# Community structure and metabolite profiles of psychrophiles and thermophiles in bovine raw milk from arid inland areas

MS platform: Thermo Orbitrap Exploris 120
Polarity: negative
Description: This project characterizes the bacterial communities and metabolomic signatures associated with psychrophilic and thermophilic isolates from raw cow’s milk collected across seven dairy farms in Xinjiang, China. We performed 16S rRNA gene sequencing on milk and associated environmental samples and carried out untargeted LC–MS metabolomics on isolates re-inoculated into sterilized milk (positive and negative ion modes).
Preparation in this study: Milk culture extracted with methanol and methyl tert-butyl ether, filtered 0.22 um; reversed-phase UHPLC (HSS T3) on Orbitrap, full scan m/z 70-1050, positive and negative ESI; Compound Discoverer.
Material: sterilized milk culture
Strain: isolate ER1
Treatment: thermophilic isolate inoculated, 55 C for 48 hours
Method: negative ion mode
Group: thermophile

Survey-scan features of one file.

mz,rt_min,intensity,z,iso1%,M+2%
479.018,5.36,2.3e4,-,-,-
391.252,5.36,2.2e4,-,-,-
191.946,5.36,1.7e4,-,-,-
164.035,5.36,1.6e4,-,-,-
442.239,5.37,2.5e4,-,-,-
291.197,5.37,2.2e4,-,-,-
238.084,5.37,1.8e4,-,-,-
100.936,5.37,1.6e4,-,-,-
859.624,5.37,1.5e4,-,-,-
473.038,5.37,9.9e4,1,31,53
849.188,5.37,4.9e4,1,32,-
460.010,5.37,2.9e4,-,-,-
263.165,5.37,1.8e4,-,-,-
226.966,5.37,1.5e4,-,-,-
608.453,5.37,1.5e4,-,-,-
332.916,5.37,1.3e4,-,-,-
304.914,5.37,1.3e4,-,-,-
582.438,5.37,1.2e4,-,-,-
395.265,5.37,1.2e4,-,-,-
276.932,5.38,2.3e4,-,-,-
299.044,5.38,2.1e4,-,-,-
211.098,5.38,1.8e4,-,-,-
324.022,5.38,1.8e4,-,-,-
192.857,5.38,1.5e4,-,-,-
286.986,5.38,1.5e4,-,-,-
134.891,5.38,1.4e4,-,-,-
142.929,5.38,1.4e4,-,-,-
255.881,5.38,1.2e4,-,-,-
419.051,5.38,3.3e4,-,-,-
476.036,5.38,1.8e4,-,-,-
298.247,5.38,1.3e4,-,-,-
699.139,5.39,6.5e4,1,30,-
281.046,5.39,2.5e4,-,-,-
799.063,5.39,1.9e4,-,-,-
801.171,5.39,9.7e4,1,27,-
635.125,5.39,3.8e4,-,-,-
469.258,5.39,3.6e4,-,-,-
317.089,5.39,2.4e4,-,-,-
241.033,5.39,1.8e4,-,-,-
901.096,5.39,1.7e4,-,-,-
586.082,5.39,1.7e4,-,-,-
144.916,5.39,1.2e4,-,-,-
193.087,5.40,7.5e4,-,-,-
591.061,5.40,5.6e4,1,43,-
311.129,5.40,3.1e4,-,-,-
971.183,5.40,2.5e4,-,-,-
363.065,5.40,2.3e4,-,-,-
258.023,5.40,2.0e4,-,-,-
215.033,5.40,1.7e4,-,-,-
498.931,5.40,1.7e4,-,-,-
193.035,5.40,1.7e4,-,-,-
199.851,5.40,1.6e4,-,-,-
484.045,5.40,1.5e4,-,-,-
187.109,5.40,1.2e4,-,-,-
269.028,5.40,5.7e4,-,-,-
283.192,5.40,1.8e4,-,-,-
504.055,5.40,1.6e4,-,-,-
173.082,5.40,1.5e4,-,-,-
645.380,5.40,1.4e4,-,-,-
642.091,5.40,1.4e4,-,-,-
457.133,5.40,1.3e4,-,-,-
383.071,5.41,1.1e5,1,13,-
273.972,5.41,3.5e4,-,-,-
112.955,5.41,3.4e4,-,-,-
433.072,5.41,1.9e4,-,-,-
587.126,5.41,1.7e4,-,-,-
685.468,5.41,1.6e4,-,-,-
208.961,5.41,1.6e4,-,-,-
848.651,5.41,1.5e4,-,-,-
277.060,5.41,1.4e4,-,-,-
239.913,5.41,1.4e4,-,-,-
467.261,5.41,4.2e4,-,-,-
450.271,5.41,3.7e4,-,-,-
404.105,5.41,1.8e4,-,-,-
552.181,5.41,1.6e4,-,-,-
654.164,5.41,1.4e4,-,-,-
398.372,5.41,1.3e4,-,-,-
587.080,5.41,1.1e4,-,-,-
440.242,5.42,8.5e4,1,21,-
522.201,5.42,4.1e4,-,-,-
173.958,5.42,1.9e4,-,-,-
503.100,5.42,1.5e4,-,-,-
507.261,5.42,9.0e4,1,36,-
406.090,5.42,7.0e4,-,-,-
536.987,5.42,5.1e4,-,-,-
904.506,5.42,3.5e4,1,49,62
367.192,5.42,2.8e4,-,-,-
489.062,5.42,2.6e4,-,-,-
213.056,5.42,2.5e4,-,-,-
687.386,5.42,2.1e4,-,-,-
410.206,5.42,1.8e4,-,-,-
949.218,5.42,1.4e4,-,-,-
211.099,5.42,1.4e4,-,-,-
356.172,5.42,1.2e4,-,-,-
114.056,5.42,1.2e4,-,-,-
753.532,5.42,1.0e4,-,-,-
183.030,5.43,2.6e4,-,-,-
152.035,5.43,2.2e4,-,-,-
122.000,5.43,2.1e4,-,-,-
527.319,5.43,1.8e4,-,-,-
605.032,5.43,1.7e4,-,-,-
543.238,5.43,1.5e4,-,-,-
231.004,5.43,1.4e4,-,-,-
828.576,5.43,1.4e4,-,-,-
119.035,5.43,1.4e4,-,-,-
427.033,5.43,1.3e4,-,-,-
553.267,5.43,4.4e4,-,-,-
373.044,5.43,1.8e4,-,-,-
241.181,5.43,1.6e4,-,-,-
356.019,5.43,1.6e4,-,-,-
183.005,5.43,1.5e4,-,-,-
370.341,5.43,1.4e4,-,-,-
918.523,5.44,6.6e4,1,52,43
255.968,5.44,2.1e4,-,-,-
324.021,5.44,1.6e4,-,-,-
197.022,5.44,1.1e4,-,-,-
288.045,5.44,1.8e4,-,-,-
118.927,5.45,7.5e4,-,-,-
321.077,5.45,1.9e4,-,-,-
288.937,5.45,1.6e4,-,-,-
593.064,5.45,1.5e4,-,-,-
481.257,5.45,4.6e4,-,-,-
124.041,5.45,4.2e4,-,-,-
331.249,5.45,2.4e4,-,-,-
914.204,5.45,1.9e4,3,208,-
492.363,5.45,1.5e4,-,-,-
916.530,5.45,1.3e4,-,-,-
115.004,5.45,1.3e4,-,-,-
510.172,5.45,1.3e4,-,-,-
603.072,5.45,1.2e4,-,-,-
177.903,5.46,6.0e4,-,-,-
913.201,5.46,4.8e4,3,157,-
255.197,5.46,3.4e4,-,-,-
439.176,5.46,2.1e4,-,-,-
208.961,5.46,1.9e4,-,-,-
111.045,5.46,1.8e4,-,-,-
278.221,5.46,1.7e4,-,-,-
150.998,5.46,1.5e4,-,-,-
582.439,5.46,1.5e4,-,-,-
130.984,5.46,1.3e4,-,-,-
469.257,5.46,7.6e4,1,29,-
932.540,5.46,2.9e4,1,61,73
587.327,5.46,2.3e4,-,-,-
275.054,5.46,2.3e4,-,-,-
299.099,5.46,1.9e4,-,-,-
515.123,5.46,1.7e4,-,-,-
861.675,5.46,1.6e4,-,-,-
198.954,5.46,1.5e4,-,-,-
297.207,5.46,1.4e4,-,-,-
425.073,5.46,1.3e4,-,-,-
155.010,5.46,1.3e4,-,-,-
277.145,5.46,1.2e4,-,-,-
224.027,5.47,1.6e5,-,-,-
285.065,5.47,5.8e4,-,-,-
915.528,5.47,3.6e4,-,-,-
489.213,5.47,3.6e4,-,-,-
214.833,5.47,1.8e4,-,-,-
685.468,5.47,1.8e4,-,-,-
151.040,5.47,1.7e4,-,-,-
658.012,5.47,1.7e4,-,-,-
110.025,5.47,1.4e4,-,-,-
225.025,5.47,1.2e5,-,-,-
865.183,5.47,9.0e4,1,33,-
940.547,5.47,2.3e4,-,-,-
238.083,5.47,1.8e4,-,-,-
177.040,5.47,1.7e4,-,-,-
538.985,5.47,1.2e4,-,-,-
271.061,5.48,9.9e4,-,-,-
834.617,5.48,2.8e4,-,-,-
137.987,5.48,1.8e4,-,-,-
291.197,5.48,1.4e4,-,-,-
669.086,5.48,1.3e4,-,-,-
850.643,5.48,1.3e4,-,-,-
449.312,5.48,1.3e4,-,-,-
477.020,5.48,7.4e4,-,-,-
389.189,5.48,6.7e4,1,25,-
360.085,5.48,3.2e4,-,-,-
409.245,5.48,2.2e4,-,-,-
165.056,5.48,1.8e4,-,-,-
534.139,5.48,1.8e4,-,-,-
381.337,5.48,1.7e4,-,-,-
605.031,5.48,1.7e4,-,-,-
382.211,5.48,1.6e4,-,-,-
965.108,5.48,1.4e4,-,-,-
215.033,5.49,1.8e4,-,-,-
332.916,5.49,1.7e4,-,-,-
171.066,5.49,1.7e4,-,-,-
309.207,5.49,1.5e4,-,-,-
165.019,5.49,8.5e4,-,-,-
424.076,5.49,7.2e4,-,-,-
457.187,5.49,3.1e4,-,-,-
267.196,5.49,1.8e4,-,-,-
466.057,5.49,1.8e4,-,-,-
492.343,5.49,1.7e4,-,-,-
739.170,5.49,1.7e4,-,-,-
929.603,5.49,1.6e4,-,-,-
583.297,5.49,1.6e4,-,-,-
255.065,5.49,1.6e4,-,-,-
763.152,5.49,4.4e4,-,-,-
181.014,5.49,2.4e4,-,-,-
395.266,5.49,2.4e4,-,-,-
143.035,5.49,1.6e4,-,-,-
785.175,5.49,1.3e4,-,-,-
601.338,5.50,3.9e4,-,-,-
299.078,5.50,3.5e4,-,-,-
691.538,5.50,2.0e4,-,-,-
464.148,5.50,1.9e4,-,-,-
215.877,5.50,1.9e4,-,-,-
285.077,5.50,3.2e4,-,-,-
478.021,5.50,3.0e4,-,-,-
356.019,5.50,2.1e4,-,-,-
253.051,5.50,1.9e4,-,-,-
355.224,5.50,1.8e4,-,-,-
239.052,5.50,1.8e4,-,-,-
603.337,5.50,1.8e4,-,-,-
874.669,5.50,1.6e4,-,-,-
177.092,5.51,9.7e4,-,-,-
180.067,5.51,6.8e4,-,-,-
243.197,5.51,6.0e4,-,-,-
369.127,5.51,4.9e4,-,-,-
190.859,5.51,2.7e4,-,-,-
826.147,5.51,2.0e4,-,-,-
603.072,5.51,1.8e4,-,-,-
324.022,5.51,1.7e4,-,-,-
371.124,5.51,1.7e4,-,-,-
370.244,5.51,1.6e4,-,-,-
253.093,5.51,1.4e4,-,-,-
347.056,5.52,1.4e5,1,24,-
165.837,5.52,6.8e4,-,-,-
691.220,5.52,6.1e4,1,43,-
379.156,5.52,6.0e4,-,-,-
699.139,5.52,4.1e4,-,-,-
791.286,5.52,3.6e4,1,52,-
315.254,5.52,2.9e4,-,-,-
562.025,5.52,2.0e4,-,-,-
175.050,5.52,1.5e4,-,-,-
643.445,5.52,1.4e4,-,-,-
375.181,5.52,1.4e4,-,-,-
411.094,5.52,1.1e5,-,-,-
644.961,5.52,6.8e4,-,-,-
191.108,5.52,6.8e4,-,-,-
671.262,5.52,5.1e4,-,-,-
407.087,5.52,4.7e4,-,-,-
396.146,5.52,4.0e4,-,-,-
425.149,5.52,2.4e4,-,-,-
427.203,5.52,2.4e4,-,-,-
115.040,5.52,2.0e4,-,-,-
116.934,5.52,2.0e4,-,-,-
659.010,5.52,1.7e4,-,-,-
571.291,5.52,1.3e4,-,-,-
277.181,5.52,1.1e5,-,-,-
451.087,5.52,4.3e4,-,-,-
231.004,5.52,1.9e4,-,-,-
170.018,5.52,1.8e4,-,-,-
713.308,5.53,1.2e5,1,58,-
441.127,5.53,2.3e4,-,-,-
433.193,5.53,2.1e4,-,-,-
515.123,5.53,1.8e4,-,-,-
238.892,5.53,1.4e4,-,-,-
198.954,5.53,1.3e4,-,-,-
163.840,5.53,7.0e4,-,-,-
691.360,5.53,6.4e4,1,42,39
651.434,5.53,4.6e4,-,-,-
977.213,5.53,3.2e4,-,-,-
429.197,5.53,1.9e4,-,-,-
237.917,5.53,1.9e4,-,-,-
393.101,5.53,1.3e4,-,-,-
112.052,5.54,2.7e4,-,-,-
278.184,5.54,2.6e4,-,-,-
605.031,5.54,2.5e4,-,-,-
181.014,5.54,2.5e4,-,-,-
705.375,5.54,2.0e4,-,-,-
225.056,5.54,1.4e4,-,-,-
501.055,5.54,1.4e5,-,-,-
503.055,5.54,4.0e4,-,-,-
300.254,5.54,3.6e4,-,-,-
375.275,5.54,2.7e4,-,-,-
349.008,5.54,2.4e4,-,-,-
214.833,5.54,1.9e4,-,-,-
213.964,5.54,1.8e4,-,-,-
112.988,5.54,1.8e4,-,-,-
848.650,5.54,1.7e4,-,-,-
199.134,5.54,1.7e4,-,-,-
114.056,5.54,1.6e4,-,-,-
929.197,5.55,7.1e4,1,37,-
691.136,5.55,2.1e4,-,-,-
370.341,5.55,2.0e4,-,-,-
201.906,5.55,1.9e4,-,-,-
213.026,5.55,1.6e4,-,-,-
406.978,5.55,1.3e4,-,-,-
361.081,5.55,2.5e4,-,-,-
196.984,5.55,2.2e4,-,-,-
140.983,5.55,2.1e4,-,-,-
298.247,5.55,1.7e4,-,-,-
114.936,5.55,1.6e4,-,-,-
253.093,5.55,1.6e4,-,-,-
642.092,5.55,1.5e4,-,-,-
214.859,5.55,1.5e4,-,-,-
464.074,5.56,1.3e5,1,16,-
437.056,5.56,9.3e4,-,-,-
409.099,5.56,4.1e4,-,-,-
877.497,5.56,3.6e4,-,-,-
439.052,5.56,3.1e4,-,-,-
394.152,5.56,2.6e4,-,-,-
257.212,5.56,2.6e4,-,-,-
879.497,5.56,2.4e4,-,-,-
381.337,5.56,1.9e4,-,-,-
379.192,5.56,1.9e4,-,-,-
285.065,5.56,1.8e4,-,-,-
711.313,5.56,1.6e5,1,62,-
427.078,5.56,8.7e4,-,-,-
669.266,5.56,6.6e4,-,-,-
789.291,5.56,4.6e4,1,39,-
773.276,5.56,3.0e4,-,-,-
377.162,5.56,2.7e4,-,-,-
437.291,5.56,2.6e4,-,-,-
150.998,5.56,2.0e4,-,-,-
190.088,5.56,1.2e4,-,-,-
822.578,5.57,2.1e4,-,-,-
461.008,5.57,1.4e4,-,-,-
868.645,5.57,1.4e4,-,-,-
391.285,5.57,5.7e4,1,27,-
140.986,5.57,2.8e4,-,-,-
519.014,5.57,2.4e4,-,-,-
878.500,5.57,2.2e4,-,-,-
675.387,5.57,2.1e4,-,-,-
600.044,5.57,2.1e4,-,-,-
854.592,5.57,2.0e4,-,-,-
652.438,5.57,1.7e4,-,-,-
212.835,5.57,1.6e4,-,-,-
209.061,5.57,1.5e4,-,-,-
116.035,5.57,1.2e4,-,-,-
145.051,5.58,2.0e4,-,-,-
258.023,5.58,1.9e4,-,-,-
753.531,5.58,1.7e4,-,-,-
399.275,5.58,1.7e4,-,-,-
642.269,5.58,1.4e4,-,-,-
562.307,5.58,2.1e4,-,-,-
389.270,5.58,1.9e4,-,-,-
118.927,5.59,5.9e4,-,-,-
215.877,5.59,2.8e4,-,-,-
256.073,5.59,2.4e4,-,-,-
214.833,5.59,1.9e4,-,-,-
542.079,5.59,1.7e4,-,-,-
159.030,5.59,1.7e4,-,-,-
404.104,5.59,1.6e4,-,-,-
586.082,5.59,1.6e4,-,-,-
747.567,5.59,1.5e4,-,-,-
335.051,5.59,7.5e4,-,-,-
502.056,5.59,6.3e4,-,-,-
554.179,5.59,3.1e4,-,-,-
821.633,5.59,2.0e4,-,-,-
327.218,5.59,1.4e4,-,-,-
437.222,5.60,7.1e4,-,-,-
256.846,5.60,2.1e4,-,-,-
269.212,5.60,1.5e5,-,-,-
597.178,5.60,2.7e4,-,-,-
241.181,5.60,2.6e4,-,-,-
214.859,5.60,1.7e4,-,-,-
380.274,5.60,1.5e4,-,-,-
533.137,5.61,5.4e4,-,-,-
433.236,5.61,4.6e4,-,-,-
827.163,5.61,3.4e4,-,-,-
237.917,5.61,2.1e4,-,-,-
385.308,5.61,2.1e4,-,-,-
407.247,5.61,1.9e4,-,-,-
654.163,5.61,1.9e4,-,-,-
450.166,5.61,1.9e4,-,-,-
253.217,5.61,1.5e4,-,-,-
446.349,5.61,1.5e4,-,-,-
581.139,5.61,1.4e4,-,-,-
419.302,5.61,3.6e4,-,-,-
865.183,5.61,3.4e4,-,-,-
183.005,5.61,2.1e4,-,-,-
508.350,5.61,2.1e4,-,-,-
305.104,5.61,2.1e4,-,-,-
208.961,5.61,1.8e4,-,-,-
239.077,5.61,1.3e4,-,-,-
150.998,5.61,1.2e4,-,-,-
993.208,5.62,4.1e4,-,-,-
529.057,5.62,2.9e4,-,-,-
270.216,5.62,2.7e4,-,-,-
329.153,5.62,2.3e4,-,-,-
855.660,5.62,2.1e4,-,-,-
542.079,5.62,2.0e4,-,-,-
127.897,5.62,2.0e4,-,-,-
658.012,5.62,1.7e4,-,-,-
406.979,5.62,1.5e4,-,-,-
889.496,5.62,3.2e4,-,-,-
142.929,5.62,2.3e4,-,-,-
510.102,5.62,1.8e4,-,-,-
303.004,5.62,1.5e4,-,-,-
595.056,5.62,1.4e4,-,-,-
423.080,5.63,1.1e5,-,-,-
763.150,5.63,4.1e4,-,-,-
303.233,5.63,3.5e4,-,-,-
690.140,5.63,2.5e4,-,-,-
255.065,5.63,1.6e4,-,-,-
743.544,5.63,1.6e4,-,-,-
180.989,5.63,1.6e4,-,-,-
